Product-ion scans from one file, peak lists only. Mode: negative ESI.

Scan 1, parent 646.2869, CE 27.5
<pre>
> 61.9883   100
</pre>

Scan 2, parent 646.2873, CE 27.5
<pre>
> 61.9883   100
</pre>

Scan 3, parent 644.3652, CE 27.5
<pre>
> 61.9883   100
</pre>

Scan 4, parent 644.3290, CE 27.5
<pre>
> 61.9883   100
</pre>

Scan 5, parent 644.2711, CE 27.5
<pre>
> 59.0138   8
> 61.9883   100
</pre>

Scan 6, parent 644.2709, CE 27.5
<pre>
> 61.9883   100
</pre>

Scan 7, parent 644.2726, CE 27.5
<pre>
> 61.9883   100
</pre>

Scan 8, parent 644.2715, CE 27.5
<pre>
> 59.0138   14
> 61.9883   100
> 99.0452   4
> 539.2644   6
> 581.2754   18
</pre>

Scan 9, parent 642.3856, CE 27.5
<pre>
> 61.9883   100
</pre>

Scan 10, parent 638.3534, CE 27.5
<pre>
> 61.9883   100
> 78.9591   10
> 152.9960   5
> 255.2320   4
> 256.2355   4
> 575.3591   9
> 620.3605   3
</pre>

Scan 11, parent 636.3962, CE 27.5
<pre>
> 61.9883   100
</pre>

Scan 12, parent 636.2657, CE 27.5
<pre>
> 58.0297   10
> 70.0298   5
> 91.0554   4
> 147.0452   20
> 164.0716   50
> 206.0821   100
> 207.0857   3
</pre>

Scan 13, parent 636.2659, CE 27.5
<pre>
> 58.0298   13
> 70.0298   5
> 91.0554   3
> 96.9601   4
> 129.0194   4
> 147.0301   4
> 147.0451   20
> 164.0717   54
> 193.0511   4
> 206.0822   100
> 207.0854   4
> 249.0804   10
</pre>

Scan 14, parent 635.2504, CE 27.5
<pre>
> 61.9883   92
> 63.9926   15
> 474.1690   4
> 475.1769   17
> 489.1926   4
> 533.1822   12
> 635.2506   100
</pre>

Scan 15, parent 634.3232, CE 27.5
<pre>
> 61.9883   100
</pre>

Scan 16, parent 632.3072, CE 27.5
<pre>
> 61.9883   100
</pre>

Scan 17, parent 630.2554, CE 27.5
<pre>
> 59.0138   6
> 61.9883   100
</pre>

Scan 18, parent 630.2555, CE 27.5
<pre>
> 61.9883   100
</pre>

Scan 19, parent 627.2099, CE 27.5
<pre>
> 451.1388   1
> 452.1499   3
> 481.1506   9
> 482.1538   1
> 495.1674   15
> 496.1718   2
> 508.1818   2
> 509.1862   2
> 535.1620   2
> 536.1689   3
> 540.1699   3
> 551.1937   40
> 552.1969   5
> 568.1585   1
> 572.1561   3
> 586.1707   2
> 595.1830   8
> 627.2094   100
</pre>

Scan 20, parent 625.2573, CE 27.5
<pre>
> 59.0137   51
> 61.9883   66
> 121.0296   100
> 277.2154   49
> 625.2656   43
</pre>

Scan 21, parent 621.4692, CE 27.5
<pre>
> 61.9883   100
</pre>

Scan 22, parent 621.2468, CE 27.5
<pre>
> 59.0137   32
> 61.9882   20
> 121.0295   100
> 360.2625   14
> 506.9916   13
> 579.2543   57
> 593.4814   12
</pre>

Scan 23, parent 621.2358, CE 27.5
<pre>
> 59.0138   23
> 61.9883   11
> 71.0139   4
> 99.0088   3
> 121.0296   62
> 133.0659   3
> 147.0452   100
> 148.0488   5
> 472.2790   4
> 473.2831   14
> 545.2134   4
> 577.2360   7
> 621.2419   23
</pre>

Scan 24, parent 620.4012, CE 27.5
<pre>
> 61.9883   100
</pre>

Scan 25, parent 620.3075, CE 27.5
<pre>
> 61.9883   100
</pre>

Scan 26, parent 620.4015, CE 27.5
<pre>
> 61.9883   100
</pre>

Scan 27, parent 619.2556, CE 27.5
<pre>
> 61.9883   41
> 78.9591   10
> 152.9959   9
> 209.1179   4
> 255.2342   8
> 416.1639   13
> 430.1797   3
> 459.1823   99
> 460.1863   10
> 473.1978   13
> 474.2054   7
> 518.1957   43
> 518.2685   3
> 532.2151   10
> 533.2190   85
> 533.3007   4
> 534.2258   11
> 587.2320   8
> 619.2564   100
</pre>

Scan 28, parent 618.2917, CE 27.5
<pre>
> 61.9883   100
> 87.0452   4
</pre>

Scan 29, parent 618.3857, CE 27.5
<pre>
> 61.9883   100
</pre>

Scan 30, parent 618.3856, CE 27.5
<pre>
> 61.9883   100
> 255.2330   3
> 555.3898   10
</pre>

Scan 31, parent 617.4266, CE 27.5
<pre>
> 59.0138   45
> 61.9883   36
> 78.9591   8
> 152.9949   6
> 201.1133   9
> 209.1180   30
> 255.2329   100
> 256.2356   5
> 421.3323   10
</pre>

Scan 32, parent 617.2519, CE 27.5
<pre>
> 61.9885   55
> 69.3960   49
> 76.2443   47
> 98.2076   100
> 147.0459   80
> 154.2906   52
> 208.6543   51
> 248.4968   55
> 428.8203   51
</pre>

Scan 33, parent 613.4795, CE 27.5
<pre>
> 61.9883   100
</pre>

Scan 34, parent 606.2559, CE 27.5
<pre>
> 61.9883   100
</pre>

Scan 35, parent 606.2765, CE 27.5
<pre>
> 61.9883   100
</pre>

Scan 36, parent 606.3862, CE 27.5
<pre>
> 61.9883   100
</pre>

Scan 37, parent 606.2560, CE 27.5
<pre>
> 59.0138   4
> 61.9883   100
</pre>

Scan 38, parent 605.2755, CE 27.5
<pre>
> 59.0138   15
> 121.0295   100
> 135.0452   4
> 519.2749   13
> 605.2763   11
</pre>

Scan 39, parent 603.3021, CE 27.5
<pre>
> 59.0138   4
> 60.9931   14
> 88.0040   7
> 88.9881   100
> 89.0245   60
> 277.2169   17
</pre>

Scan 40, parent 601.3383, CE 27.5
<pre>
> 59.0138   100
> 61.9883   5
</pre>

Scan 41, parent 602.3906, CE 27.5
<pre>
> 61.9883   100
</pre>

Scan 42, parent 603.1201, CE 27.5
<pre>
> 60.9931   14
> 88.9880   100
> 281.0670   4
</pre>

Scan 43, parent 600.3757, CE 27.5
<pre>
> 61.9883   100
> 71.1474   3
</pre>

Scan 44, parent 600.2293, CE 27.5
<pre>
> 61.9883   100
</pre>

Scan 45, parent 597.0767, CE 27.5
<pre>
> 96.9601   100
> 151.0401   3
> 165.0555   3
</pre>

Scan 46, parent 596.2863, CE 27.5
<pre>
> 61.9883   100
</pre>

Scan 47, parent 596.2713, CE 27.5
<pre>
> 59.0138   4
> 61.9883   100
</pre>

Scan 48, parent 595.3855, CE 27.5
<pre>
> 59.0138   100
> 61.9883   6
> 121.0295   5
> 134.0375   6
> 193.0503   3
> 389.2693   6
> 445.2954   3
> 503.3377   20
</pre>

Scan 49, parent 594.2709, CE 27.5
<pre>
> 61.9883   100
</pre>

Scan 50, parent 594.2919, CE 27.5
<pre>
> 61.9883   100
</pre>

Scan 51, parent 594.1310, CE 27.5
<pre>
> 61.9883   100
> 175.0250   4
> 235.0606   6
> 251.0562   7
> 351.0715   5
> 531.1348   18
</pre>

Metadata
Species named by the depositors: Melia azedarach
MS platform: Q Exactive
Dataset: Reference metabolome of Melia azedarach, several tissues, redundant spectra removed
